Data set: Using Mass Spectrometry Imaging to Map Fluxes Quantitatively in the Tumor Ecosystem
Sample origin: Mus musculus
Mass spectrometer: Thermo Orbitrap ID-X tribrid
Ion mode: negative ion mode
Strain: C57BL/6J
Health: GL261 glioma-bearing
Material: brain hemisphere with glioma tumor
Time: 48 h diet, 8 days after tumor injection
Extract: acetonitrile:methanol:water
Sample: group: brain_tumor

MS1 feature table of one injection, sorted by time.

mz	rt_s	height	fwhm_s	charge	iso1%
87.045	921	2.3e3	16	-	-
352.925	921	2.0e3	61	-	-
374.866	921	1.9e3	71	-	-
96.960	923	5.1e3	38	-	-
179.056	923	2.1e3	8	-	-
162.982	923	2.1e3	28	-	-
116.072	923	1.7e3	10	-	-
87.009	925	7.1e3	24	-	-
116.927	925	2.8e3	30	-	-
160.949	925	2.0e3	12	-	-
94.030	925	2.0e3	61	-	-
114.020	925	1.7e3	46	-	-
166.054	929	7.4e3	14	-	-
93.019	929	5.5e3	14	-	-
85.030	929	4.6e3	38	-	-
93.009	929	2.7e3	32	-	-
107.934	931	3.9e3	18	-	-
154.960	931	2.9e3	20	-	-
100.040	931	2.3e3	20	-	-
120.972	931	1.9e3	28	-	-
94.998	931	1.7e3	8	-	-
560.839	933	2.5e3	24	-	-
129.056	933	2.1e3	26	-	-
88.040	935	6.7e3	28	-	-
116.959	935	2.7e3	22	-	-
111.020	935	2.4e3	14	-	-
179.056	935	2.3e3	24	-	-
92.025	937	4.5e3	24	-	-
148.040	939	3.9e3	40	-	-
549.851	941	2.3e3	22	-	-
160.949	941	2.0e3	14	-	-
83.025	942	5.6e3	14	-	-
114.936	942	1.8e3	40	-	-
125.900	944	5.0e3	24	-	-
75.962	944	4.5e3	38	-	-
75.009	944	3.7e3	32	-	-
129.056	944	1.9e3	8	-	-
94.980	946	2.7e4	18	-	-
550.844	946	2.8e3	14	-	-
94.030	946	2.0e3	16	-	-
107.934	948	4.7e3	12	-	-
87.003	948	3.3e3	32	-	-
154.960	948	2.5e3	12	-	-
392.877	950	1.4e4	113	-	-
330.911	950	1.3e4	81	-	-
594.793	952	2.5e3	87	-	-
388.867	952	2.1e3	77	-	-
408.889	952	2.0e3	65	-	-
125.899	954	4.1e3	12	-	-
172.958	956	6.9e3	14	-	-
